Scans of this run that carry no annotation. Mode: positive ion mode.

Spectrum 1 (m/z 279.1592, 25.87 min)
149.0232 [100]
167.0339 [4]
204.1410 [6]
205.0857 [12]
261.2421 [25]
262.2457 [3]
273.8183 [7]

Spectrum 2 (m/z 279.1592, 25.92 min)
107.0703 [3]
149.0231 [100]
167.0339 [5]
204.1402 [6]
205.0857 [12]
261.2421 [21]
262.2455 [3]
273.8181 [8]

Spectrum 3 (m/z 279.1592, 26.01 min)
149.0232 [100]
167.0338 [4]
204.1367 [7]
205.0857 [14]
261.2420 [20]
262.2460 [3]

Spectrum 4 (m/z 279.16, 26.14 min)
149.0234 [100]
167.0341 [5]
204.1360 [7]
205.0860 [12]
261.2424 [16]
273.8186 [9]

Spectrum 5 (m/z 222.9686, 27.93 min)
96.0269 [3]
98.9842 [10]
105.9384 [3]
124.9999 [16]
145.0833 [3]
160.9765 [100]
204.0613 [6]
204.1454 [31]
204.2305 [5]

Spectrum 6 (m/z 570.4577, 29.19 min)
204.0499 [3]
204.1346 [13]
273.8185 [16]
284.0784 [3]
371.2276 [23]
448.5300 [4]
553.4306 [100]
554.4333 [16]

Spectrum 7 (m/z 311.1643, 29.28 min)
135.0439 [34]
161.0958 [100]
162.0992 [9]
177.0543 [25]
203.1064 [11]
204.1314 [19]
255.1009 [22]
264.1033 [4]
273.8180 [24]
284.0778 [4]

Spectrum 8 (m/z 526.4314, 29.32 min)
204.1372 [10]
273.8191 [12]
327.2020 [16]
509.4055 [100]

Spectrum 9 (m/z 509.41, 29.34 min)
204.1331 [62]
204.2176 [11]
252.3114 [11]
264.1039 [11]
271.2628 [12]
273.8185 [72]
284.0788 [14]
315.2905 [20]
327.2012 [100]
421.3517 [20]

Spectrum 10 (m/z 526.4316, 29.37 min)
204.1360 [12]
273.8186 [14]
327.2012 [17]
509.4044 [100]

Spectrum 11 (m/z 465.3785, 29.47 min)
204.0484 [12]
204.1323 [52]
204.2176 [11]
252.3121 [8]
264.1041 [10]
271.2629 [21]
273.8186 [66]
283.1751 [100]
284.0778 [10]
315.2885 [11]

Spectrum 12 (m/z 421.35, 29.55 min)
133.0863 [8]
204.1347 [30]
204.2204 [6]
239.1490 [100]
264.1043 [5]
266.1356 [4]
271.2625 [6]
273.8185 [37]
284.0788 [7]
315.2909 [6]

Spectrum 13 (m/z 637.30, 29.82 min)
204.0570 [3]
204.1417 [18]
264.1042 [3]
273.8188 [24]
284.0780 [5]
525.1799 [8]
581.2421 [100]

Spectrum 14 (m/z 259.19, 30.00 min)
157.0000 [1]
162.0560 [1]
164.0533 [1]
185.1170 [13]
203.1273 [40]
204.0554 [3]
204.1403 [13]
204.2250 [2]
241.1787 [2]
259.1898 [100]

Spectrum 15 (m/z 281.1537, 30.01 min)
133.0646 [44]
149.0231 [5]
150.0267 [5]
175.0750 [100]
176.0785 [12]
204.1427 [16]
225.1117 [3]
273.8177 [18]

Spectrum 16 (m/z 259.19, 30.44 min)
93.0099 [1]
112.1418 [1]
185.1167 [12]
203.1273 [33]
204.0564 [2]
204.1400 [10]
204.2244 [2]
209.8997 [1]
241.1774 [2]
259.1896 [100]

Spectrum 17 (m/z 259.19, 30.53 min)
124.0038 [2]
156.8020 [2]
185.1171 [12]
203.1274 [35]
204.0522 [3]
204.1374 [13]
204.2227 [2]
218.2728 [2]
241.1783 [2]
259.1898 [100]

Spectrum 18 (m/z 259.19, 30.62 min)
67.0906 [2]
105.0783 [2]
124.8424 [2]
150.0359 [2]
152.8264 [2]
185.1165 [11]
203.1273 [35]
204.0483 [3]
204.1326 [19]
259.1896 [100]

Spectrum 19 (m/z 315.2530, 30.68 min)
185.1168 [11]
203.1273 [32]
204.1335 [5]
259.1897 [100]
273.8176 [6]

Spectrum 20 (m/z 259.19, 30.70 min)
79.9865 [2]
141.0790 [2]
169.9068 [3]
185.1169 [9]
203.1274 [33]
204.0457 [3]
204.1308 [23]
204.2151 [4]
252.3189 [3]
259.1897 [100]

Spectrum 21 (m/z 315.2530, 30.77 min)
185.1169 [11]
203.1273 [30]
204.1319 [6]
259.1897 [100]
273.8176 [8]

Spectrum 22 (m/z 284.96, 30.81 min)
124.9997 [13]
160.9763 [13]
186.9917 [29]
204.1313 [24]
204.2157 [4]
222.9682 [100]
264.1030 [5]
273.8177 [31]

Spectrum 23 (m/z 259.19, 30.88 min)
127.1265 [5]
183.9577 [4]
185.1166 [10]
187.8986 [4]
203.1274 [34]
204.0473 [6]
204.1318 [36]
204.2171 [8]
207.0308 [4]
259.1898 [100]

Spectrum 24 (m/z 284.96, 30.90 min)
124.9997 [12]
160.9761 [12]
186.9917 [26]
204.0442 [4]
204.1281 [25]
204.2130 [5]
222.9683 [100]
252.3194 [4]
264.1039 [4]
273.8179 [31]

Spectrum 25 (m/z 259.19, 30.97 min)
63.0799 [6]
110.1171 [6]
145.0267 [6]
154.0017 [6]
185.1165 [18]
203.1274 [34]
204.0464 [9]
204.1310 [49]
204.2156 [9]
259.1897 [100]

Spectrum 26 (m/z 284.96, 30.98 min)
124.9997 [15]
160.9760 [17]
186.9918 [33]
204.0509 [5]
204.1266 [4]
204.1353 [29]
204.2201 [6]
222.9683 [100]
264.1030 [5]
273.8179 [35]

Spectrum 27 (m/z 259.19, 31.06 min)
106.9911 [6]
109.0252 [6]
121.9093 [6]
123.8468 [6]
203.1277 [38]
204.1332 [67]
204.2178 [10]
214.8906 [6]
238.0644 [6]
259.1896 [100]

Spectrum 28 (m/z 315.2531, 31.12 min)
185.1169 [9]
203.1273 [30]
204.0496 [3]
204.1334 [14]
259.1897 [100]
260.1929 [5]
273.8179 [16]

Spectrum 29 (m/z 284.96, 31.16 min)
122.9266 [4]
124.9998 [11]
160.9762 [12]
186.9917 [30]
204.0489 [6]
204.1328 [29]
204.2176 [4]
222.9683 [100]
264.1032 [4]
273.8177 [36]

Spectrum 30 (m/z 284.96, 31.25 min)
124.9999 [12]
160.9762 [15]
186.9919 [29]
204.0516 [6]
204.1260 [5]
204.1353 [31]
204.2198 [7]
222.9683 [100]
264.1041 [7]
273.8180 [42]

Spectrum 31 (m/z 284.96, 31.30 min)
124.9996 [14]
160.9762 [14]
186.9917 [29]
204.0483 [6]
204.1332 [33]
204.2177 [6]
222.9683 [100]
273.7942 [5]
273.8060 [10]
273.8206 [38]

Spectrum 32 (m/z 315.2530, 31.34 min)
185.1169 [10]
203.1273 [27]
204.1329 [20]
204.2186 [3]
252.3018 [6]
259.1897 [100]
260.1935 [5]
264.1024 [4]
273.8177 [26]
284.0779 [4]

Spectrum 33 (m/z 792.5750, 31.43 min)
272.2895 [11]
272.7714 [13]
272.8937 [11]
273.0503 [16]
273.8178 [19]
284.0776 [15]
309.2785 [31]
448.5382 [15]
603.5325 [100]
645.8906 [13]

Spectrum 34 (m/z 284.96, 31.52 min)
124.9997 [14]
160.9761 [17]
186.9918 [22]
204.0527 [9]
204.1382 [40]
204.2230 [10]
222.9683 [100]
266.0254 [7]
273.0522 [17]
273.8189 [14]

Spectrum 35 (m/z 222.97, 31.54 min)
70.9737 [7]
87.0406 [7]
98.9842 [7]
125.0000 [10]
125.0645 [7]
160.9762 [100]
186.0796 [7]
204.0530 [15]
204.1380 [71]
204.2223 [11]

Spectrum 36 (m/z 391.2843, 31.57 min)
149.0230 [100]
167.0336 [37]
204.1367 [29]
204.2214 [5]
271.8847 [4]
272.8652 [7]
273.0508 [11]
273.8176 [12]
279.1581 [31]
284.0780 [6]

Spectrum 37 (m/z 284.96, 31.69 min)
124.9996 [10]
160.9762 [11]
186.9917 [24]
204.0523 [6]
204.1377 [36]
204.2219 [7]
222.9682 [100]
252.3117 [8]
264.1042 [7]
273.8177 [46]

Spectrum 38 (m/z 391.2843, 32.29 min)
149.0231 [100]
167.0336 [33]
204.1372 [43]
204.2216 [8]
271.7501 [7]
272.7682 [10]
273.0516 [11]
273.8175 [15]
279.1585 [30]
284.0775 [12]

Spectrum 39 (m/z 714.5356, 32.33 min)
204.1359 [45]
264.1037 [9]
273.8175 [55]
283.2621 [100]
284.0781 [10]
284.2659 [13]
448.5468 [10]
645.9096 [9]
697.5070 [85]
698.5098 [11]

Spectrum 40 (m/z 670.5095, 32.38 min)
204.1325 [22]
264.1032 [4]
273.8177 [28]
283.2623 [91]
284.0776 [4]
448.5491 [6]
523.4704 [5]
645.9070 [5]
653.4813 [100]
654.4854 [7]

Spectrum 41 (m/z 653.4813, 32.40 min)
204.0509 [10]
204.1357 [38]
204.2204 [8]
252.3061 [6]
264.1044 [7]
273.8178 [53]
283.2623 [100]
284.0773 [11]
448.5442 [9]
645.9035 [9]

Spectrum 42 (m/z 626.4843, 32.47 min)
204.1341 [18]
272.2894 [4]
273.0509 [5]
273.8180 [6]
283.2621 [80]
284.0786 [4]
284.2648 [7]
415.3433 [4]
609.4545 [100]
610.4596 [10]

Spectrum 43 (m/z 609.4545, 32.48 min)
204.0553 [4]
204.1315 [8]
204.1395 [20]
204.2250 [6]
264.1018 [3]
273.8176 [30]
283.2623 [100]
284.0780 [5]

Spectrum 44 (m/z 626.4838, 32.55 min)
204.1366 [22]
204.2214 [4]
264.1041 [5]
273.8174 [29]
283.2620 [81]
284.0767 [5]
284.2650 [5]
448.5499 [5]
609.4545 [100]
610.4575 [13]

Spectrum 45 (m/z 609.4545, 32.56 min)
156.0287 [5]
204.0523 [8]
204.1367 [35]
204.2216 [7]
252.3046 [6]
264.1031 [7]
273.8175 [46]
283.2622 [100]
284.0758 [6]
448.5446 [9]

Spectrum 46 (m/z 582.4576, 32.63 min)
204.1371 [23]
204.2219 [5]
264.1036 [5]
273.8174 [29]
283.2622 [55]
284.0777 [5]
284.2660 [7]
448.5424 [5]
565.4286 [100]
566.4326 [20]

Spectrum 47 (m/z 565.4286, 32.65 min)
204.0547 [5]
204.1397 [32]
204.2249 [6]
252.3035 [5]
264.1035 [5]
273.8175 [34]
283.2622 [100]
284.0782 [8]
448.5418 [6]
450.4021 [4]

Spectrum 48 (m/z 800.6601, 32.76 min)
252.3143 [5]
273.8177 [51]
281.2466 [64]
282.2504 [7]
284.0787 [8]
309.2781 [100]
310.2806 [19]
645.9233 [13]
652.0098 [6]
742.5647 [6]

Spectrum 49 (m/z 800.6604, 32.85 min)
273.8175 [47]
281.2466 [61]
282.2495 [7]
284.0771 [8]
309.2779 [100]
310.2812 [11]
448.5387 [7]
645.8903 [7]
652.0533 [6]
781.6329 [7]

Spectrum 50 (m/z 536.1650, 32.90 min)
204.1351 [19]
264.1034 [4]
273.8178 [25]
299.0607 [60]
300.0602 [4]
448.5287 [5]
503.1057 [54]
504.1050 [6]
519.1369 [100]
520.1378 [7]

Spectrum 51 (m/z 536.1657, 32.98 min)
204.0547 [3]
204.1394 [18]
204.2250 [4]
273.8178 [22]
299.0609 [56]
448.4987 [4]
503.1059 [56]
504.1070 [6]
519.1370 [100]
520.1366 [7]

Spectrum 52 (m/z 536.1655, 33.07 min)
204.1366 [18]
264.1030 [4]
273.8180 [24]
284.0763 [3]
299.0608 [62]
448.5273 [3]
503.1059 [61]
504.1053 [6]
519.1371 [100]
520.1387 [5]

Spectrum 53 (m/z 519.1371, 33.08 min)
204.1377 [42]
252.2960 [7]
272.2462 [6]
272.8357 [7]
273.0502 [11]
273.8170 [12]
284.0784 [7]
299.0609 [100]
448.5280 [8]
503.1059 [83]

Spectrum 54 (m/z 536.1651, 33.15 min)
204.1374 [18]
204.2221 [3]
273.8175 [21]
284.0771 [6]
299.0606 [61]
448.5249 [3]
503.1056 [62]
504.1063 [6]
519.1367 [100]
520.1393 [5]

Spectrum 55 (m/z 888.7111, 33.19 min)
252.2993 [9]
264.1050 [9]
266.2149 [8]
273.8174 [69]
281.2468 [60]
284.0772 [11]
309.2780 [100]
448.5324 [10]
612.6071 [8]
645.8896 [15]

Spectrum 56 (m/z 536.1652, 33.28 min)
204.0503 [4]
204.1354 [23]
273.8175 [28]
284.0775 [4]
299.0606 [70]
448.5196 [4]
503.1057 [63]
504.1055 [7]
519.1365 [100]
520.1391 [9]

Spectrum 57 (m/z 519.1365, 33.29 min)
204.0499 [10]
204.1342 [53]
252.2946 [10]
273.0523 [17]
273.2373 [11]
273.8179 [20]
284.0768 [11]
299.0605 [100]
448.5258 [12]
503.1060 [88]

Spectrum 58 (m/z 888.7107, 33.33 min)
271.9691 [10]
272.7417 [11]
273.0517 [14]
273.8184 [19]
281.2466 [51]
284.0769 [9]
309.2780 [100]
311.2935 [13]
448.5319 [10]
785.5339 [9]

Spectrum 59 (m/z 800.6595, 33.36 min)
264.1033 [6]
273.8177 [37]
281.2468 [58]
282.2495 [6]
284.0781 [8]
309.2779 [100]
310.2812 [10]
448.5093 [5]
545.4549 [6]
781.6290 [6]

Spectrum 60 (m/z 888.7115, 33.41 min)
252.2835 [10]
264.1029 [10]
273.8175 [64]
281.2463 [64]
284.0770 [13]
309.2780 [100]
310.2836 [8]
311.2932 [16]
448.5060 [12]
645.8461 [14]

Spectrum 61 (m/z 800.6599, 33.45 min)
264.1039 [7]
273.8176 [44]
281.2468 [75]
282.2477 [5]
284.0771 [7]
309.2780 [100]
310.2816 [10]
448.5280 [8]
645.8824 [6]
781.6336 [7]

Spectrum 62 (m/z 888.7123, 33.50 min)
264.1040 [8]
273.8175 [60]
281.2466 [70]
284.0773 [8]
309.2778 [100]
311.2940 [8]
448.5353 [11]
645.8889 [15]
651.9861 [8]
785.5309 [11]

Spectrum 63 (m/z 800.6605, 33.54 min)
264.1034 [6]
273.8176 [40]
281.2467 [64]
282.2495 [7]
284.0784 [9]
309.2779 [100]
310.2811 [15]
448.5341 [7]
645.8875 [8]
781.6360 [9]

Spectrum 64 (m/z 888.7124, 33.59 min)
272.2898 [8]
272.8824 [14]
273.0523 [19]
273.8174 [15]
281.2469 [64]
284.0785 [13]
309.2781 [100]
448.5302 [13]
645.8798 [19]
785.5349 [11]

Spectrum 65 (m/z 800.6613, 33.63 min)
252.3087 [8]
273.8177 [45]
281.2470 [71]
282.2512 [8]
309.2782 [100]
310.2814 [14]
311.2939 [14]
448.5474 [9]
645.9104 [7]
781.6369 [7]

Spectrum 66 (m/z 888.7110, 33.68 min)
252.3087 [8]
273.8178 [55]
281.2468 [49]
283.2620 [10]
284.0784 [11]
309.2780 [100]
448.5497 [8]
591.4966 [11]
645.9105 [13]
806.0807 [8]

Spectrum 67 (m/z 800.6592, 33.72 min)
264.1035 [6]
273.8177 [37]
281.2467 [64]
282.2509 [9]
284.0782 [8]
309.2778 [100]
310.2810 [14]
311.2935 [17]
645.9131 [6]
781.6313 [8]

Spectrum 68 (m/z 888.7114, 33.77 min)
252.3064 [9]
272.2905 [10]
273.0506 [15]
273.8171 [21]
281.2465 [63]
284.0771 [12]
309.2776 [100]
448.5478 [13]
645.9077 [12]
842.1712 [10]

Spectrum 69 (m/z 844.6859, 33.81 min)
273.8174 [65]
281.2462 [70]
283.2615 [11]
309.2777 [100]
310.2809 [14]
311.2934 [15]
448.5405 [11]
645.8957 [12]
682.6292 [41]
827.6299 [13]

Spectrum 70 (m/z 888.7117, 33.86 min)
252.2971 [10]
272.2505 [8]
273.0520 [14]
273.8182 [15]
281.2466 [63]
284.0772 [11]
309.2780 [100]
448.5307 [13]
645.8801 [13]
652.0220 [8]

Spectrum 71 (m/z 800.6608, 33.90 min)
273.8176 [39]
281.2466 [59]
282.2504 [9]
284.0773 [7]
309.2779 [100]
310.2812 [13]
311.2939 [7]
448.5437 [8]
543.4357 [7]
652.0223 [7]

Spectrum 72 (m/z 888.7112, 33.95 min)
252.2982 [9]
264.1027 [9]
273.8176 [58]
281.2466 [64]
284.0779 [9]
309.2777 [100]
310.2811 [10]
448.5310 [9]
645.8828 [12]
785.5327 [10]

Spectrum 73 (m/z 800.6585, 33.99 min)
273.8177 [39]
281.2465 [66]
282.2508 [7]
284.0775 [6]
309.2778 [100]
310.2804 [14]
311.2933 [6]
448.5265 [6]
645.8801 [7]
781.6401 [8]

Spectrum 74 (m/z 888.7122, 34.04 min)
264.1039 [10]
273.8174 [63]
281.2465 [49]
284.0776 [11]
309.2776 [100]
448.5338 [12]
645.8953 [9]
819.5731 [6]
829.7249 [8]
860.4758 [12]

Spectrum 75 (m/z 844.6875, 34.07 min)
264.1045 [10]
273.8173 [63]
281.2465 [69]
282.2504 [11]
284.0779 [13]
309.2779 [100]
310.2811 [13]
448.5315 [14]
645.8854 [11]
682.6299 [41]

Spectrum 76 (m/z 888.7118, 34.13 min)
252.3057 [8]
273.8175 [59]
281.2466 [60]
284.0773 [11]
309.2777 [100]
310.2812 [9]
448.5440 [8]
645.9022 [11]
679.9377 [7]
842.1448 [9]

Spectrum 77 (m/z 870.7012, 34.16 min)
273.8170 [17]
307.2622 [44]
309.2779 [100]
585.4459 [59]
601.4413 [47]
613.4043 [29]
615.4180 [22]
708.6482 [30]
769.5544 [41]
853.6456 [16]

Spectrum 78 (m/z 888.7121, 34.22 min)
273.8174 [64]
281.2463 [68]
284.0774 [13]
309.2775 [100]
310.2796 [9]
448.5433 [14]
645.9047 [10]
806.0741 [8]
816.5941 [9]
842.0954 [9]

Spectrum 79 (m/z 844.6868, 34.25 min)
273.8175 [50]
281.2466 [64]
283.2614 [9]
284.0771 [9]
309.2777 [100]
310.2809 [9]
448.5458 [10]
645.9061 [8]
682.6299 [42]
842.0724 [8]

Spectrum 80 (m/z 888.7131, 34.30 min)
266.2020 [7]
273.8174 [61]
281.2467 [61]
283.2620 [9]
284.0769 [11]
307.2620 [7]
309.2778 [100]
310.2803 [10]
645.9241 [12]
785.5376 [8]

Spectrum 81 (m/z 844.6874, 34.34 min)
273.8174 [55]
281.2465 [68]
284.0771 [12]
309.2776 [100]
310.2800 [15]
311.2930 [8]
573.4826 [13]
645.9385 [15]
682.6317 [36]
827.6346 [11]

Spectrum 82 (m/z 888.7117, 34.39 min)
252.3111 [9]
273.8175 [60]
281.2468 [53]
284.0770 [8]
309.2780 [100]
408.7234 [7]
645.9179 [8]
787.1338 [7]
806.0910 [8]
842.1711 [8]

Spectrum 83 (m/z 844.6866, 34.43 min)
264.1039 [10]
273.8177 [59]
281.2469 [66]
284.0781 [10]
309.2781 [100]
310.2806 [14]
682.6310 [32]
806.0817 [7]
827.6345 [11]
842.1239 [8]

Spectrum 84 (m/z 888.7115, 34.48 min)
273.8176 [63]
281.2462 [51]
282.2487 [7]
284.0778 [12]
309.2779 [100]
310.2811 [10]
645.9313 [8]
785.5288 [8]
816.5919 [7]
829.7284 [7]

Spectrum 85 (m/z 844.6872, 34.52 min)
272.7388 [8]
272.9145 [8]
273.0500 [11]
273.8176 [15]
281.2464 [56]
284.0774 [9]
309.2777 [100]
310.2806 [12]
645.9244 [13]
682.6316 [41]

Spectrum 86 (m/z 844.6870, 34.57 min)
252.3178 [8]
264.1043 [8]
273.8176 [54]
281.2468 [62]
283.2613 [8]
284.0769 [10]
309.2778 [100]
310.2802 [13]
645.9356 [12]
682.6315 [40]

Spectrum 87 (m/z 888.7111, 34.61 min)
273.8174 [60]
281.2469 [58]
284.0776 [12]
309.2778 [100]
310.2810 [8]
472.2341 [7]
645.9196 [11]
785.5281 [8]
806.0912 [7]
842.0667 [10]

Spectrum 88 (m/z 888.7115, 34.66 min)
252.3014 [10]
264.1037 [8]
266.1813 [9]
273.8174 [71]
281.2470 [56]
284.0774 [13]
309.2781 [100]
448.5374 [17]
645.8920 [15]
842.0696 [8]

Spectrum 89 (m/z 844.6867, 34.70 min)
264.1040 [8]
273.8178 [49]
281.2468 [66]
283.2627 [9]
284.0784 [9]
309.2780 [100]
310.2806 [10]
311.2930 [9]
645.8780 [10]
682.6307 [45]

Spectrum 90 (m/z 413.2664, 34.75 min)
189.0157 [7]
204.0637 [5]
204.1488 [22]
272.7988 [5]
272.8765 [4]
273.0520 [6]
273.8179 [8]
284.0783 [4]
301.1400 [100]
302.1438 [19]

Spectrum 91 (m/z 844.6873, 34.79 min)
273.8188 [51]
281.2479 [68]
282.2503 [7]
284.0800 [8]
309.2793 [100]
310.2819 [10]
448.5405 [9]
645.8987 [13]
682.6335 [43]
827.6354 [7]

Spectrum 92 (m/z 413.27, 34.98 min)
204.0646 [10]
204.1491 [48]
204.2337 [10]
272.7248 [10]
272.7421 [7]
272.8482 [11]
272.9773 [9]
273.8187 [21]
284.0804 [11]
301.1409 [100]

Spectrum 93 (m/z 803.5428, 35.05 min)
273.8188 [19]
281.2480 [10]
282.2515 [6]
284.0784 [5]
309.2794 [12]
310.2827 [11]
413.2662 [100]
448.5093 [4]
454.2930 [6]
645.8525 [4]

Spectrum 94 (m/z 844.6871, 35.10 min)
272.7984 [12]
273.0529 [10]
273.8168 [16]
281.2466 [70]
283.2624 [10]
309.2780 [100]
310.2808 [14]
448.5232 [11]
645.8737 [9]
682.6306 [38]

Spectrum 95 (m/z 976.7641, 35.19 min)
264.1031 [10]
266.0974 [11]
273.8180 [64]
281.2474 [37]
284.0780 [16]
309.2779 [100]
310.2815 [12]
645.8779 [14]
974.0330 [33]
974.1261 [15]

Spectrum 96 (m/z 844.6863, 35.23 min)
273.8178 [42]
281.2466 [60]
283.2629 [8]
307.2618 [7]
309.2779 [100]
310.2816 [14]
448.5334 [7]
645.8837 [7]
682.6314 [30]
827.6332 [6]

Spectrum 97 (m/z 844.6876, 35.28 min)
272.8282 [7]
273.0525 [10]
273.8181 [12]
281.2467 [67]
284.0776 [8]
309.2779 [100]
310.2810 [12]
448.5261 [8]
645.8804 [9]
682.6304 [38]

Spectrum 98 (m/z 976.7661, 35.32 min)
272.8215 [11]
273.0513 [20]
273.8180 [17]
281.2469 [40]
284.0772 [11]
309.2778 [100]
310.2816 [16]
448.5302 [14]
645.8819 [15]
973.9860 [37]

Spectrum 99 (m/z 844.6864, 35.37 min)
273.8175 [38]
281.2466 [67]
283.2631 [10]
284.0774 [8]
309.2777 [100]
310.2809 [14]
645.9049 [6]
651.9904 [6]
682.6310 [31]
827.6309 [6]

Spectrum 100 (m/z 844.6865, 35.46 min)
273.8174 [41]
281.2467 [71]
283.2615 [13]
284.0773 [8]
309.2779 [100]
310.2811 [12]
448.5248 [8]
645.8740 [8]
652.0436 [8]
682.6310 [34]

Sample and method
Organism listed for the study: Bacteria
Instrument: LTQ Orbitrap
Medium: ISP-2 broth with sea salt
Material: fermentation extract (cells and resin, ethyl acetate)
Method: LTQ Orbitrap positive mode
Strain: isolate KP011
Project: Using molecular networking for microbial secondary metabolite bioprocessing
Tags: Actinomycetes, Bacillus
